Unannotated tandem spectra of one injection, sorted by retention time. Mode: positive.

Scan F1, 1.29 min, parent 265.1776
<peaks>
Mz=248.221 rel=3
Mz=247.175 rel=14
Mz=223.052 rel=3
Mz=219.023 rel=3
Mz=209.086 rel=2
Mz=207.084 rel=10
Mz=206.065 rel=100
Mz=194.826 rel=2
Mz=189.118 rel=1
Mz=180.980 rel=2
Mz=175.936 rel=1
Mz=168.099 rel=1
Mz=165.188 rel=2
Mz=152.905 rel=1
Mz=150.049 rel=1
Mz=139.039 rel=1
Mz=137.112 rel=2
Mz=99.981 rel=1
</peaks>

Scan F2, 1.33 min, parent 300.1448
<peaks>
Mz=283.204 rel=85
Mz=282.222 rel=100
Mz=281.267 rel=11
Mz=258.813 rel=10
Mz=255.769 rel=7
Mz=254.205 rel=12
Mz=243.085 rel=17
Mz=240.863 rel=45
Mz=240.211 rel=14
Mz=226.088 rel=24
Mz=214.856 rel=8
Mz=186.122 rel=11
Mz=180.085 rel=15
Mz=168.148 rel=6
Mz=157.967 rel=5
Mz=152.951 rel=6
Mz=149.088 rel=10
Mz=106.022 rel=7
</peaks>

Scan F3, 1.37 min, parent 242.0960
<peaks>
Mz=242.096 rel=100
Mz=106.065 rel=1
</peaks>

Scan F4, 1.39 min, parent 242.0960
<peaks>
Mz=224.989 rel=28
Mz=224.091 rel=100
Mz=223.216 rel=11
Mz=214.242 rel=14
Mz=206.120 rel=19
Mz=205.227 rel=14
Mz=202.996 rel=7
Mz=201.060 rel=6
Mz=200.076 rel=16
Mz=199.083 rel=7
Mz=198.253 rel=6
Mz=196.138 rel=20
Mz=195.169 rel=7
Mz=182.972 rel=16
Mz=179.085 rel=15
Mz=170.954 rel=32
Mz=156.927 rel=10
Mz=137.140 rel=21
</peaks>

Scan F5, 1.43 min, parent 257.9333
<peaks>
Mz=241.257 rel=99
Mz=240.210 rel=100
Mz=238.970 rel=22
Mz=229.212 rel=23
Mz=225.101 rel=15
Mz=223.261 rel=7
Mz=200.053 rel=8
Mz=199.209 rel=22
Mz=198.081 rel=19
Mz=184.186 rel=8
Mz=176.210 rel=6
Mz=170.045 rel=15
Mz=155.089 rel=10
Mz=142.179 rel=15
Mz=125.011 rel=8
Mz=109.051 rel=8
Mz=103.006 rel=6
Mz=100.122 rel=6
</peaks>

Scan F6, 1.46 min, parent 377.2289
<peaks>
Mz=358.839 rel=16
Mz=349.905 rel=8
Mz=340.828 rel=30
Mz=334.829 rel=21
Mz=316.905 rel=12
Mz=316.820 rel=36
Mz=298.813 rel=12
Mz=296.864 rel=100
Mz=292.873 rel=17
Mz=278.851 rel=97
Mz=260.862 rel=72
Mz=256.891 rel=38
Mz=240.914 rel=12
Mz=175.789 rel=8
Mz=165.844 rel=8
Mz=144.063 rel=13
Mz=142.948 rel=10
Mz=128.955 rel=11
</peaks>

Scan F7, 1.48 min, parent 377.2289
<peaks>
Mz=360.134 rel=20
Mz=358.879 rel=100
Mz=350.131 rel=9
Mz=349.189 rel=7
Mz=341.139 rel=10
Mz=335.005 rel=9
Mz=333.087 rel=8
Mz=319.135 rel=11
Mz=316.858 rel=74
Mz=303.343 rel=10
Mz=294.677 rel=6
Mz=291.844 rel=8
Mz=290.261 rel=8
Mz=278.899 rel=24
Mz=269.008 rel=9
Mz=220.028 rel=7
Mz=144.121 rel=8
Mz=99.083 rel=8
</peaks>

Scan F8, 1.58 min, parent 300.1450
<peaks>
Mz=283.263 rel=100
Mz=272.230 rel=8
Mz=265.185 rel=14
Mz=259.181 rel=4
Mz=256.182 rel=6
Mz=240.972 rel=42
Mz=240.261 rel=20
Mz=226.155 rel=4
Mz=223.184 rel=17
Mz=216.057 rel=16
Mz=210.129 rel=17
Mz=200.157 rel=7
Mz=199.167 rel=5
Mz=181.065 rel=5
Mz=177.195 rel=10
Mz=142.113 rel=4
Mz=122.013 rel=4
Mz=100.943 rel=4
</peaks>

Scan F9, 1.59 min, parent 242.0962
<peaks>
Mz=242.096 rel=100
Mz=214.090 rel=1
Mz=201.069 rel=2
Mz=106.065 rel=2
</peaks>

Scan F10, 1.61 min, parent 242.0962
<peaks>
Mz=225.052 rel=52
Mz=224.124 rel=100
Mz=223.180 rel=8
Mz=220.833 rel=8
Mz=215.993 rel=10
Mz=214.234 rel=53
Mz=212.035 rel=4
Mz=199.121 rel=11
Mz=197.958 rel=6
Mz=182.015 rel=33
Mz=181.232 rel=4
Mz=167.218 rel=8
Mz=164.056 rel=9
Mz=157.914 rel=13
Mz=154.990 rel=3
Mz=141.969 rel=8
Mz=122.909 rel=11
Mz=88.075 rel=3
</peaks>

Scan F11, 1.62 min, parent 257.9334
<peaks>
Mz=257.934 rel=100
Mz=186.060 rel=12
Mz=156.174 rel=18
Mz=142.158 rel=12
Mz=98.975 rel=39
</peaks>

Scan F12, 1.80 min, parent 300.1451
<peaks>
Mz=283.121 rel=83
Mz=282.152 rel=100
Mz=273.939 rel=6
Mz=272.210 rel=6
Mz=265.195 rel=5
Mz=258.911 rel=14
Mz=258.180 rel=22
Mz=257.237 rel=5
Mz=255.781 rel=6
Mz=240.986 rel=19
Mz=240.239 rel=12
Mz=214.834 rel=7
Mz=213.048 rel=5
Mz=205.178 rel=8
Mz=193.113 rel=9
Mz=168.077 rel=13
Mz=153.099 rel=6
Mz=113.032 rel=5
</peaks>

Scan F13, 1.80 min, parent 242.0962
<peaks>
Mz=242.096 rel=100
Mz=201.070 rel=1
Mz=106.064 rel=1
</peaks>

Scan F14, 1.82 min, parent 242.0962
<peaks>
Mz=225.163 rel=69
Mz=224.152 rel=100
Mz=214.207 rel=90
Mz=210.268 rel=14
Mz=183.134 rel=40
Mz=181.803 rel=90
Mz=169.204 rel=14
Mz=166.154 rel=8
Mz=156.910 rel=23
Mz=126.086 rel=28
Mz=107.121 rel=8
</peaks>

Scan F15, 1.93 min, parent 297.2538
<peaks>
Mz=279.124 rel=100
Mz=268.052 rel=8
Mz=265.132 rel=11
Mz=261.103 rel=6
Mz=254.928 rel=5
Mz=251.208 rel=9
Mz=243.159 rel=4
Mz=238.963 rel=14
Mz=237.858 rel=6
Mz=237.068 rel=22
Mz=209.058 rel=9
Mz=206.997 rel=5
Mz=170.168 rel=6
Mz=164.823 rel=4
Mz=163.107 rel=4
Mz=137.084 rel=4
Mz=123.001 rel=6
Mz=116.000 rel=7
</peaks>

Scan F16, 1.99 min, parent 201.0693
<peaks>
Mz=183.917 rel=18
Mz=183.039 rel=38
Mz=178.030 rel=6
Mz=173.084 rel=19
Mz=159.932 rel=55
Mz=159.119 rel=11
Mz=155.995 rel=8
Mz=147.020 rel=17
Mz=142.084 rel=25
Mz=140.073 rel=7
Mz=130.928 rel=7
Mz=115.119 rel=11
Mz=114.083 rel=65
Mz=100.040 rel=13
Mz=88.060 rel=100
</peaks>

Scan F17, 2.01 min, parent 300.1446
<peaks>
Mz=283.230 rel=100
Mz=282.319 rel=94
Mz=272.192 rel=3
Mz=271.138 rel=8
Mz=258.241 rel=10
Mz=255.209 rel=4
Mz=253.864 rel=18
Mz=237.983 rel=4
Mz=213.920 rel=4
Mz=200.227 rel=8
Mz=195.102 rel=7
Mz=184.117 rel=5
Mz=172.137 rel=5
Mz=165.206 rel=10
Mz=151.105 rel=4
Mz=145.012 rel=6
Mz=113.115 rel=12
Mz=97.089 rel=7
</peaks>

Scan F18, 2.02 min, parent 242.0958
<peaks>
Mz=242.096 rel=100
Mz=214.092 rel=1
Mz=201.070 rel=1
Mz=106.065 rel=2
</peaks>

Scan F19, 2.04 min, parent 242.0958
<peaks>
Mz=225.163 rel=100
Mz=224.152 rel=69
Mz=223.277 rel=24
Mz=214.256 rel=52
Mz=206.979 rel=8
Mz=205.938 rel=43
Mz=205.174 rel=13
Mz=201.202 rel=12
Mz=184.082 rel=8
Mz=182.040 rel=67
Mz=181.088 rel=9
Mz=178.935 rel=16
Mz=169.035 rel=13
Mz=154.033 rel=12
Mz=137.092 rel=9
Mz=136.165 rel=14
Mz=111.072 rel=10
Mz=105.941 rel=6
</peaks>

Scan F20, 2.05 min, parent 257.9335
<peaks>
Mz=257.933 rel=100
Mz=214.954 rel=31
Mz=186.058 rel=24
Mz=156.174 rel=48
Mz=142.160 rel=19
Mz=98.975 rel=68
</peaks>

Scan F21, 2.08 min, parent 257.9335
<peaks>
Mz=241.108 rel=58
Mz=240.095 rel=100
Mz=239.106 rel=25
Mz=229.162 rel=17
Mz=226.159 rel=11
Mz=216.762 rel=6
Mz=216.009 rel=21
Mz=215.232 rel=18
Mz=198.148 rel=9
Mz=185.972 rel=7
Mz=170.925 rel=11
Mz=156.176 rel=8
Mz=143.897 rel=9
Mz=143.188 rel=6
Mz=139.994 rel=5
Mz=88.102 rel=4
Mz=80.912 rel=7
Mz=71.076 rel=5
</peaks>

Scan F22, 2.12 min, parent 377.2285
<peaks>
Mz=331.992 rel=5
Mz=330.988 rel=100
Mz=316.972 rel=11
Mz=296.864 rel=3
Mz=288.000 rel=3
Mz=286.998 rel=91
Mz=278.863 rel=9
Mz=260.848 rel=1
Mz=144.063 rel=2
</peaks>

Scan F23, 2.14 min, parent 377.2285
<peaks>
Mz=369.764 rel=2
Mz=369.099 rel=7
Mz=361.224 rel=3
Mz=360.054 rel=2
Mz=358.882 rel=29
Mz=354.667 rel=2
Mz=333.107 rel=3
Mz=331.950 rel=12
Mz=330.957 rel=100
Mz=317.922 rel=4
Mz=317.034 rel=12
Mz=290.121 rel=3
Mz=285.352 rel=2
Mz=278.913 rel=7
Mz=247.167 rel=2
Mz=246.056 rel=5
Mz=245.061 rel=2
Mz=153.918 rel=3
</peaks>

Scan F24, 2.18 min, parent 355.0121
<peaks>
Mz=338.384 rel=9
Mz=336.946 rel=100
Mz=327.021 rel=5
Mz=319.082 rel=4
Mz=311.036 rel=12
Mz=310.013 rel=4
Mz=309.046 rel=71
Mz=296.220 rel=6
Mz=295.003 rel=60
Mz=293.075 rel=29
Mz=285.299 rel=7
Mz=281.305 rel=5
Mz=267.154 rel=21
Mz=263.187 rel=8
Mz=256.920 rel=15
Mz=247.116 rel=6
Mz=239.152 rel=4
Mz=229.231 rel=21
</peaks>

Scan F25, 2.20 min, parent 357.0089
<peaks>
Mz=348.700 rel=16
Mz=340.054 rel=18
Mz=339.112 rel=100
Mz=338.299 rel=32
Mz=313.170 rel=18
Mz=312.316 rel=16
Mz=311.061 rel=64
Mz=297.100 rel=15
Mz=295.130 rel=32
Mz=288.258 rel=13
Mz=283.172 rel=31
Mz=269.169 rel=18
Mz=268.034 rel=9
Mz=265.253 rel=12
Mz=247.028 rel=25
Mz=209.050 rel=9
Mz=196.964 rel=7
Mz=123.069 rel=9
</peaks>

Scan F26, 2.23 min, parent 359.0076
<peaks>
Mz=341.884 rel=23
Mz=341.015 rel=100
Mz=327.022 rel=14
Mz=315.239 rel=10
Mz=313.997 rel=18
Mz=312.996 rel=33
Mz=301.112 rel=15
Mz=299.003 rel=34
Mz=297.120 rel=11
Mz=296.177 rel=29
Mz=272.215 rel=11
Mz=271.186 rel=26
Mz=269.045 rel=10
Mz=265.298 rel=24
Mz=263.245 rel=10
Mz=255.280 rel=12
Mz=201.256 rel=9
Mz=197.177 rel=13
</peaks>

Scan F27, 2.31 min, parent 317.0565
<peaks>
Mz=302.066 rel=6
Mz=299.264 rel=100
Mz=289.230 rel=40
Mz=288.222 rel=6
Mz=282.151 rel=6
Mz=281.123 rel=6
Mz=279.215 rel=5
Mz=274.197 rel=5
Mz=273.146 rel=12
Mz=271.161 rel=59
Mz=259.053 rel=17
Mz=257.010 rel=27
Mz=244.090 rel=7
Mz=229.272 rel=13
Mz=217.202 rel=12
Mz=137.064 rel=7
Mz=115.044 rel=7
Mz=101.106 rel=6
</peaks>

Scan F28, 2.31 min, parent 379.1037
<peaks>
Mz=332.985 rel=23
Mz=330.106 rel=11
Mz=321.050 rel=100
Mz=288.996 rel=43
Mz=278.847 rel=10
Mz=259.023 rel=41
Mz=252.843 rel=10
Mz=195.042 rel=37
Mz=177.113 rel=35
Mz=167.048 rel=9
Mz=147.997 rel=11
Mz=141.889 rel=11
Mz=133.086 rel=67
Mz=113.932 rel=9
Mz=102.068 rel=17
</peaks>

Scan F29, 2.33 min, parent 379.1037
<peaks>
Mz=370.702 rel=100
Mz=362.177 rel=13
Mz=361.278 rel=20
Mz=360.293 rel=3
Mz=347.209 rel=6
Mz=346.008 rel=2
Mz=342.973 rel=4
Mz=338.196 rel=2
Mz=335.227 rel=2
Mz=333.285 rel=2
Mz=321.008 rel=72
Mz=289.328 rel=2
Mz=287.185 rel=2
Mz=275.198 rel=2
Mz=259.022 rel=4
Mz=250.031 rel=2
Mz=235.201 rel=3
Mz=199.093 rel=2
</peaks>

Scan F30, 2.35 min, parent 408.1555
<peaks>
Mz=399.686 rel=25
Mz=391.224 rel=3
Mz=390.378 rel=7
Mz=389.209 rel=4
Mz=364.239 rel=2
Mz=362.249 rel=1
Mz=349.104 rel=1
Mz=321.072 rel=54
Mz=319.819 rel=2
Mz=88.047 rel=100
</peaks>

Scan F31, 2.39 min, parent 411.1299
<peaks>
Mz=393.238 rel=3
Mz=369.141 rel=3
Mz=368.229 rel=6
Mz=353.077 rel=10
Mz=351.131 rel=3
Mz=325.303 rel=3
Mz=302.966 rel=2
Mz=251.830 rel=2
Mz=231.930 rel=3
Mz=227.068 rel=100
Mz=201.216 rel=3
Mz=197.058 rel=17
Mz=182.081 rel=3
Mz=127.016 rel=29
Mz=118.956 rel=2
Mz=98.106 rel=3
Mz=95.976 rel=2
</peaks>

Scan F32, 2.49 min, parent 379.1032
<peaks>
Mz=362.231 rel=9
Mz=361.146 rel=15
Mz=360.180 rel=6
Mz=337.071 rel=3
Mz=333.177 rel=3
Mz=321.003 rel=100
Mz=272.119 rel=1
Mz=249.259 rel=2
Mz=226.892 rel=6
Mz=209.104 rel=1
Mz=175.147 rel=1
Mz=117.044 rel=1
</peaks>

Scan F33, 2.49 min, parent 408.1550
<peaks>
Mz=321.050 rel=100
Mz=195.042 rel=64
Mz=165.031 rel=5
Mz=133.085 rel=1
Mz=127.015 rel=2
</peaks>

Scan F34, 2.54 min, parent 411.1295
<peaks>
Mz=382.048 rel=5
Mz=369.140 rel=14
Mz=353.075 rel=18
Mz=351.130 rel=16
Mz=227.068 rel=100
Mz=197.058 rel=18
Mz=193.065 rel=4
Mz=179.045 rel=5
Mz=127.016 rel=28
Mz=96.965 rel=5
</peaks>

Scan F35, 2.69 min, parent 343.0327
<peaks>
Mz=336.260 rel=11
Mz=326.035 rel=34
Mz=325.110 rel=38
Mz=311.231 rel=17
Mz=302.058 rel=12
Mz=285.166 rel=31
Mz=269.257 rel=19
Mz=261.017 rel=100
Mz=255.232 rel=38
Mz=254.244 rel=13
Mz=243.200 rel=31
Mz=240.273 rel=16
Mz=211.044 rel=11
Mz=196.927 rel=22
Mz=183.174 rel=12
Mz=181.078 rel=16
Mz=139.055 rel=11
Mz=122.901 rel=21
</peaks>

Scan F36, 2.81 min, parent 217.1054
<peaks>
Mz=203.082 rel=3
Mz=199.031 rel=95
Mz=198.227 rel=12
Mz=184.032 rel=4
Mz=175.956 rel=9
Mz=173.998 rel=5
Mz=173.067 rel=100
Mz=171.034 rel=10
Mz=157.883 rel=78
Mz=157.158 rel=7
Mz=155.001 rel=47
Mz=132.166 rel=12
Mz=130.119 rel=8
Mz=113.939 rel=17
Mz=111.000 rel=14
Mz=89.028 rel=3
</peaks>

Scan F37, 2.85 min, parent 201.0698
<peaks>
Mz=173.025 rel=18
Mz=171.988 rel=38
Mz=171.114 rel=22
Mz=163.165 rel=13
Mz=159.942 rel=100
Mz=159.083 rel=40
Mz=156.051 rel=13
Mz=142.935 rel=7
Mz=142.158 rel=11
Mz=140.951 rel=48
Mz=137.037 rel=10
Mz=119.119 rel=16
Mz=114.048 rel=44
Mz=113.084 rel=27
</peaks>

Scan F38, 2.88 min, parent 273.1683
<peaks>
Mz=256.176 rel=13
Mz=255.235 rel=29
Mz=245.137 rel=8
Mz=241.038 rel=26
Mz=227.092 rel=17
Mz=205.099 rel=6
Mz=199.087 rel=10
Mz=198.119 rel=10
Mz=168.028 rel=11
Mz=166.984 rel=5
Mz=159.146 rel=7
Mz=132.937 rel=5
Mz=128.965 rel=6
Mz=124.994 rel=7
Mz=123.102 rel=8
Mz=115.065 rel=9
Mz=101.021 rel=100
Mz=89.098 rel=5
</peaks>

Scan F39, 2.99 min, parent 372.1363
<peaks>
Mz=355.966 rel=100
Mz=355.269 rel=53
Mz=354.183 rel=36
Mz=353.115 rel=21
Mz=337.072 rel=12
Mz=327.256 rel=6
Mz=314.231 rel=13
Mz=313.209 rel=7
Mz=312.129 rel=18
Mz=286.997 rel=12
Mz=285.138 rel=11
Mz=284.167 rel=12
Mz=281.104 rel=7
Mz=272.231 rel=8
Mz=271.156 rel=7
Mz=268.850 rel=14
Mz=259.201 rel=7
Mz=207.103 rel=9
</peaks>

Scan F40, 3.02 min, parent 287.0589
<peaks>
Mz=270.280 rel=5
Mz=269.138 rel=22
Mz=268.266 rel=5
Mz=259.168 rel=3
Mz=251.296 rel=3
Mz=250.226 rel=3
Mz=246.040 rel=4
Mz=245.022 rel=100
Mz=241.179 rel=7
Mz=229.116 rel=49
Mz=228.139 rel=3
Mz=227.166 rel=6
Mz=204.971 rel=12
Mz=200.169 rel=3
Mz=193.002 rel=5
Mz=176.932 rel=5
Mz=160.152 rel=4
Mz=128.891 rel=7
</peaks>

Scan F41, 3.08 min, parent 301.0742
<peaks>
Mz=301.074 rel=62
Mz=259.064 rel=100
</peaks>

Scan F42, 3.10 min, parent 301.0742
<peaks>
Mz=284.097 rel=14
Mz=283.106 rel=27
Mz=281.975 rel=4
Mz=273.154 rel=3
Mz=259.024 rel=100
Mz=257.009 rel=3
Mz=255.149 rel=6
Mz=243.259 rel=7
Mz=241.033 rel=19
Mz=240.237 rel=30
Mz=229.132 rel=2
Mz=228.148 rel=3
Mz=203.165 rel=3
Mz=201.212 rel=3
Mz=199.089 rel=3
Mz=169.123 rel=11
Mz=168.145 rel=10
Mz=113.046 rel=3
</peaks>

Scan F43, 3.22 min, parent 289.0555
<peaks>
Mz=289.056 rel=100
Mz=247.045 rel=75
Mz=246.052 rel=15
Mz=245.048 rel=3
Mz=221.066 rel=1
</peaks>

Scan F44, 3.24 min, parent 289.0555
<peaks>
Mz=273.171 rel=3
Mz=270.905 rel=14
Mz=261.092 rel=3
Mz=257.086 rel=3
Mz=253.273 rel=3
Mz=248.034 rel=3
Mz=246.999 rel=100
Mz=245.929 rel=27
Mz=236.104 rel=1
Mz=233.121 rel=2
Mz=231.120 rel=2
Mz=230.251 rel=2
Mz=228.954 rel=3
Mz=219.090 rel=2
Mz=189.044 rel=1
Mz=177.124 rel=1
Mz=164.038 rel=2
Mz=128.894 rel=2
</peaks>

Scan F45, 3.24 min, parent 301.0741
<peaks>
Mz=301.074 rel=66
Mz=259.064 rel=100
</peaks>

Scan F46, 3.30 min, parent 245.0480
<peaks>
Mz=227.202 rel=42
Mz=216.789 rel=13
Mz=213.051 rel=12
Mz=209.080 rel=12
Mz=201.129 rel=17
Mz=188.153 rel=27
Mz=187.134 rel=12
Mz=185.205 rel=18
Mz=182.895 rel=13
Mz=169.123 rel=6
Mz=163.065 rel=10
Mz=161.064 rel=6
Mz=157.011 rel=6
Mz=155.010 rel=19
Mz=147.131 rel=8
Mz=145.049 rel=29
Mz=144.046 rel=100
Mz=139.158 rel=11
</peaks>

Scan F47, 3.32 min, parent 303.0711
<peaks>
Mz=303.072 rel=65
Mz=261.061 rel=100
Mz=260.067 rel=26
Mz=259.064 rel=4
</peaks>

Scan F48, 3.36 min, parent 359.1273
<peaks>
Mz=342.058 rel=22
Mz=341.156 rel=100
Mz=317.133 rel=28
Mz=313.109 rel=18
Mz=301.141 rel=32
Mz=300.229 rel=17
Mz=298.852 rel=20
Mz=286.872 rel=15
Mz=285.170 rel=14
Mz=281.066 rel=17
Mz=271.165 rel=48
Mz=266.225 rel=18
Mz=261.118 rel=16
Mz=247.213 rel=27
Mz=212.090 rel=15
Mz=211.142 rel=22
Mz=136.956 rel=31
Mz=122.990 rel=29
</peaks>

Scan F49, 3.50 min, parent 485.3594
<peaks>
Mz=468.321 rel=1
Mz=467.485 rel=2
Mz=466.754 rel=1
Mz=427.173 rel=1
Mz=424.245 rel=2
Mz=386.281 rel=2
Mz=385.172 rel=26
Mz=384.217 rel=1
Mz=365.208 rel=1
Mz=345.209 rel=3
Mz=316.204 rel=1
Mz=303.013 rel=1
Mz=302.119 rel=25
Mz=202.113 rel=2
Mz=185.079 rel=3
Mz=184.075 rel=100
Mz=127.994 rel=2
Mz=102.100 rel=3
</peaks>

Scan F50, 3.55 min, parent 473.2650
<peaks>
Mz=464.942 rel=11
Mz=456.162 rel=31
Mz=455.129 rel=100
Mz=453.792 rel=20
Mz=441.257 rel=10
Mz=437.232 rel=19
Mz=430.157 rel=13
Mz=426.981 rel=13
Mz=417.285 rel=12
Mz=415.063 rel=30
Mz=412.901 rel=34
Mz=411.261 rel=10
Mz=397.166 rel=14
Mz=374.995 rel=12
Mz=343.084 rel=20
Mz=312.117 rel=11
Mz=283.125 rel=16
Mz=232.880 rel=9
</peaks>

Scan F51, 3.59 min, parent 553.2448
<peaks>
Mz=553.252 rel=8
Mz=536.180 rel=2
Mz=535.171 rel=11
Mz=531.782 rel=5
Mz=520.724 rel=3
Mz=517.073 rel=3
Mz=515.445 rel=4
Mz=508.811 rel=3
Mz=495.091 rel=100
Mz=494.330 rel=7
Mz=493.102 rel=21
Mz=492.422 rel=5
Mz=491.545 rel=4
Mz=490.087 rel=3
Mz=468.036 rel=6
Mz=455.017 rel=5
Mz=377.074 rel=94
Mz=157.022 rel=4
</peaks>

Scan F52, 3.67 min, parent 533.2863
<peaks>
Mz=524.877 rel=62
Mz=516.197 rel=28
Mz=514.997 rel=24
Mz=508.806 rel=5
Mz=501.145 rel=100
Mz=488.991 rel=7
Mz=474.970 rel=18
Mz=473.891 rel=6
Mz=473.064 rel=12
Mz=469.167 rel=91
Mz=450.832 rel=8
Mz=443.183 rel=13
Mz=435.017 rel=9
Mz=413.183 rel=6
Mz=409.291 rel=5
Mz=403.152 rel=6
Mz=357.184 rel=33
Mz=356.256 rel=8
</peaks>

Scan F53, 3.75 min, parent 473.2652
<peaks>
Mz=473.267 rel=18
Mz=464.929 rel=13
Mz=456.218 rel=33
Mz=455.152 rel=100
Mz=442.869 rel=11
Mz=441.260 rel=19
Mz=437.319 rel=20
Mz=428.839 rel=10
Mz=427.290 rel=17
Mz=417.378 rel=21
Mz=414.937 rel=28
Mz=413.444 rel=15
Mz=375.138 rel=20
Mz=372.190 rel=16
Mz=327.179 rel=9
Mz=295.312 rel=11
Mz=251.122 rel=13
Mz=221.114 rel=8
</peaks>

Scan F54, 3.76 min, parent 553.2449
<peaks>
Mz=495.191 rel=30
Mz=493.074 rel=7
Mz=484.200 rel=2
Mz=471.179 rel=2
Mz=450.072 rel=2
Mz=439.130 rel=18
Mz=418.495 rel=2
Mz=404.456 rel=2
Mz=377.170 rel=100
Mz=359.818 rel=2
Mz=351.227 rel=2
Mz=294.041 rel=2
Mz=287.187 rel=2
Mz=234.789 rel=2
Mz=221.003 rel=4
Mz=195.042 rel=6
Mz=179.151 rel=2
Mz=116.985 rel=2
</peaks>

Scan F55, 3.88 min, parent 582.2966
<peaks>
Mz=522.125 rel=2
Mz=495.191 rel=100
Mz=473.840 rel=2
Mz=449.793 rel=2
Mz=439.128 rel=75
Mz=397.042 rel=2
Mz=383.069 rel=3
Mz=369.184 rel=12
Mz=321.018 rel=2
Mz=315.113 rel=2
Mz=313.120 rel=6
Mz=245.096 rel=2
Mz=229.027 rel=2
Mz=195.042 rel=38
Mz=187.150 rel=2
Mz=165.031 rel=3
Mz=137.906 rel=2
</peaks>

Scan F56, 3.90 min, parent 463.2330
<peaks>
Mz=407.102 rel=100
Mz=351.040 rel=20
Mz=343.131 rel=2
Mz=287.201 rel=16
Mz=285.186 rel=1
Mz=275.008 rel=19
Mz=239.047 rel=1
Mz=217.122 rel=1
Mz=205.123 rel=3
Mz=191.107 rel=5
Mz=177.031 rel=1
Mz=147.117 rel=2
Mz=141.018 rel=2
</peaks>

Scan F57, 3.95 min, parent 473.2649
<peaks>
Mz=465.256 rel=20
Mz=455.416 rel=50
Mz=454.513 rel=14
Mz=443.136 rel=18
Mz=441.275 rel=22
Mz=440.240 rel=15
Mz=437.271 rel=58
Mz=429.159 rel=29
Mz=421.352 rel=15
Mz=415.287 rel=100
Mz=414.364 rel=15
Mz=413.357 rel=29
Mz=409.790 rel=12
Mz=387.168 rel=19
Mz=385.199 rel=41
Mz=371.228 rel=18
Mz=357.213 rel=24
Mz=168.981 rel=25
</peaks>

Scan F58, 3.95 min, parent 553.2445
<peaks>
Mz=510.046 rel=7
Mz=495.191 rel=100
Mz=463.460 rel=6
Mz=439.126 rel=48
Mz=377.170 rel=69
Mz=369.180 rel=9
Mz=342.186 rel=6
Mz=341.022 rel=7
Mz=298.174 rel=6
Mz=283.965 rel=6
Mz=266.914 rel=7
Mz=195.042 rel=20
Mz=166.832 rel=5
Mz=160.010 rel=6
Mz=106.109 rel=6
</peaks>

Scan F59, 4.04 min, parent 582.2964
<peaks>
Mz=549.265 rel=1
Mz=525.470 rel=1
Mz=495.191 rel=100
Mz=439.128 rel=70
Mz=383.065 rel=2
Mz=369.183 rel=15
Mz=313.120 rel=6
Mz=284.691 rel=1
Mz=283.109 rel=1
Mz=245.094 rel=2
Mz=195.042 rel=35
Mz=185.001 rel=1
Mz=181.027 rel=2
Mz=165.031 rel=2
Mz=140.937 rel=1
</peaks>

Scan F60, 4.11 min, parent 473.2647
<peaks>
Mz=464.496 rel=15
Mz=456.221 rel=24
Mz=455.259 rel=11
Mz=454.452 rel=28
Mz=436.993 rel=14
Mz=428.759 rel=5
Mz=425.405 rel=8
Mz=417.291 rel=14
Mz=415.062 rel=100
Mz=413.270 rel=22
Mz=397.328 rel=7
Mz=385.187 rel=16
Mz=377.190 rel=5
Mz=375.090 rel=21
Mz=371.425 rel=20
Mz=293.305 rel=11
Mz=227.111 rel=6
Mz=125.157 rel=14
</peaks>

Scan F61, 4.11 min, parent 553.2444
<peaks>
Mz=502.688 rel=6
Mz=495.190 rel=100
Mz=494.883 rel=6
Mz=493.076 rel=7
Mz=446.820 rel=8
Mz=439.127 rel=53
Mz=391.031 rel=7
Mz=369.181 rel=8
Mz=224.027 rel=8
Mz=206.148 rel=6
Mz=195.041 rel=24
Mz=159.195 rel=6
Mz=90.877 rel=6
</peaks>

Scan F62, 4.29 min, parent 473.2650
<peaks>
Mz=464.907 rel=56
Mz=456.157 rel=42
Mz=455.136 rel=100
Mz=443.435 rel=16
Mz=438.341 rel=28
Mz=437.306 rel=21
Mz=425.270 rel=27
Mz=417.262 rel=33
Mz=415.221 rel=18
Mz=414.380 rel=17
Mz=413.042 rel=28
Mz=410.034 rel=33
Mz=385.071 rel=30
Mz=374.691 rel=15
Mz=373.138 rel=15
Mz=372.173 rel=38
Mz=371.358 rel=18
Mz=251.275 rel=16
</peaks>

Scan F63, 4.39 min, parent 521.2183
<peaks>
Mz=504.344 rel=45
Mz=503.369 rel=90
Mz=502.419 rel=100
Mz=490.724 rel=7
Mz=485.269 rel=8
Mz=463.096 rel=6
Mz=461.072 rel=12
Mz=433.251 rel=6
Mz=427.000 rel=5
Mz=413.784 rel=66
Mz=391.773 rel=56
Mz=390.260 rel=8
Mz=342.188 rel=6
Mz=284.782 rel=8
Mz=280.272 rel=6
Mz=265.326 rel=16
Mz=264.321 rel=28
Mz=260.062 rel=18
</peaks>

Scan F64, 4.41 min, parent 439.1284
<peaks>
Mz=421.200 rel=1
Mz=409.057 rel=1
Mz=382.995 rel=33
Mz=313.081 rel=100
Mz=283.063 rel=9
Mz=259.029 rel=1
Mz=245.012 rel=2
Mz=227.094 rel=1
Mz=209.003 rel=2
Mz=194.989 rel=56
Mz=179.025 rel=2
Mz=164.964 rel=3
</peaks>

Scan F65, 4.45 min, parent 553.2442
<peaks>
Mz=535.781 rel=6
Mz=495.191 rel=100
Mz=481.319 rel=7
Mz=439.127 rel=39
Mz=408.259 rel=6
Mz=399.406 rel=6
Mz=369.179 rel=8
Mz=273.072 rel=6
Mz=265.853 rel=6
Mz=195.042 rel=24
Mz=174.202 rel=6
Mz=140.083 rel=6
Mz=94.951 rel=5
</peaks>

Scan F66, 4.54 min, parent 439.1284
<peaks>
Mz=421.214 rel=3
Mz=409.099 rel=2
Mz=382.994 rel=43
Mz=327.221 rel=1
Mz=313.955 rel=1
Mz=313.080 rel=98
Mz=297.163 rel=1
Mz=283.160 rel=9
Mz=259.055 rel=3
Mz=257.048 rel=1
Mz=245.132 rel=2
Mz=227.134 rel=2
Mz=209.030 rel=2
Mz=194.997 rel=100
Mz=178.989 rel=3
Mz=164.913 rel=4
</peaks>

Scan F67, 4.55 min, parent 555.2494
<peaks>
Mz=537.199 rel=2
Mz=536.245 rel=2
Mz=497.088 rel=89
Mz=496.109 rel=100
Mz=495.066 rel=42
Mz=473.127 rel=1
Mz=457.034 rel=2
Mz=454.528 rel=3
Mz=425.674 rel=3
Mz=384.654 rel=1
Mz=237.088 rel=1
Mz=203.181 rel=1
</peaks>

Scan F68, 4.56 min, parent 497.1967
<peaks>
Mz=497.197 rel=80
Mz=441.134 rel=90
Mz=440.132 rel=100
Mz=439.128 rel=19
Mz=371.189 rel=49
Mz=370.187 rel=72
Mz=369.183 rel=21
Mz=315.126 rel=18
Mz=314.124 rel=39
Mz=313.120 rel=20
Mz=284.113 rel=13
Mz=197.046 rel=17
Mz=196.045 rel=28
Mz=195.042 rel=62
Mz=182.030 rel=9
Mz=181.026 rel=26
Mz=165.032 rel=9
Mz=127.016 rel=11
</peaks>

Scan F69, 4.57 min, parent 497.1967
<peaks>
Mz=441.068 rel=44
Mz=440.131 rel=100
Mz=439.210 rel=25
Mz=371.194 rel=3
Mz=370.186 rel=10
Mz=369.194 rel=2
Mz=314.128 rel=1
Mz=195.984 rel=1
Mz=195.016 rel=3
</peaks>

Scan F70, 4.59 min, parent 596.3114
<peaks>
Mz=587.878 rel=3
Mz=584.930 rel=12
Mz=579.310 rel=9
Mz=578.094 rel=12
Mz=561.307 rel=4
Mz=540.238 rel=12
Mz=538.191 rel=5
Mz=536.163 rel=6
Mz=533.062 rel=10
Mz=511.110 rel=5
Mz=507.086 rel=5
Mz=503.961 rel=3
Mz=502.864 rel=4
Mz=495.149 rel=100
Mz=493.866 rel=4
Mz=451.172 rel=3
Mz=414.127 rel=4
Mz=313.182 rel=3
</peaks>

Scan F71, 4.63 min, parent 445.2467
<peaks>
Mz=436.741 rel=12
Mz=429.013 rel=100
Mz=427.287 rel=19
Mz=426.516 rel=8
Mz=409.365 rel=8
Mz=402.374 rel=3
Mz=399.289 rel=6
Mz=389.003 rel=3
Mz=385.930 rel=5
Mz=385.129 rel=7
Mz=381.190 rel=3
Mz=359.922 rel=3
Mz=357.221 rel=3
Mz=347.066 rel=4
Mz=341.047 rel=3
Mz=333.067 rel=6
Mz=313.139 rel=4
Mz=223.062 rel=3
</peaks>

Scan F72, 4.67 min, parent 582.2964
<peaks>
Mz=540.033 rel=1
Mz=495.191 rel=100
Mz=439.129 rel=67
Mz=369.183 rel=15
Mz=357.346 rel=1
Mz=332.984 rel=1
Mz=327.896 rel=1
Mz=320.268 rel=1
Mz=318.896 rel=1
Mz=313.118 rel=5
Mz=283.111 rel=3
Mz=255.298 rel=1
Mz=245.092 rel=2
Mz=195.042 rel=29
Mz=179.047 rel=2
Mz=165.031 rel=2
Mz=122.125 rel=1
Mz=93.996 rel=1
</peaks>

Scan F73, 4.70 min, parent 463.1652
<peaks>
Mz=446.148 rel=2
Mz=445.154 rel=3
Mz=407.061 rel=100
Mz=406.101 rel=2
Mz=383.231 rel=1
Mz=351.005 rel=9
Mz=313.082 rel=2
Mz=274.963 rel=22
Mz=253.138 rel=4
Mz=245.132 rel=4
Mz=189.081 rel=3
Mz=147.054 rel=1
</peaks>

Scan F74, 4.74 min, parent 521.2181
<peaks>
Mz=504.358 rel=62
Mz=503.369 rel=100
Mz=502.405 rel=89
Mz=485.377 rel=7
Mz=476.965 rel=9
Mz=463.068 rel=8
Mz=460.927 rel=14
Mz=447.167 rel=5
Mz=441.709 rel=11
Mz=436.025 rel=7
Mz=434.239 rel=6
Mz=407.164 rel=5
Mz=401.188 rel=5
Mz=303.225 rel=6
Mz=281.299 rel=5
Mz=265.272 rel=7
Mz=256.207 rel=7
Mz=179.184 rel=5
</peaks>

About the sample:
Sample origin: Homo sapiens
Mass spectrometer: LTQ Velos ETD
Method: LC-MS/MS lipidomics positive mode
Material: blood plasma
Clinical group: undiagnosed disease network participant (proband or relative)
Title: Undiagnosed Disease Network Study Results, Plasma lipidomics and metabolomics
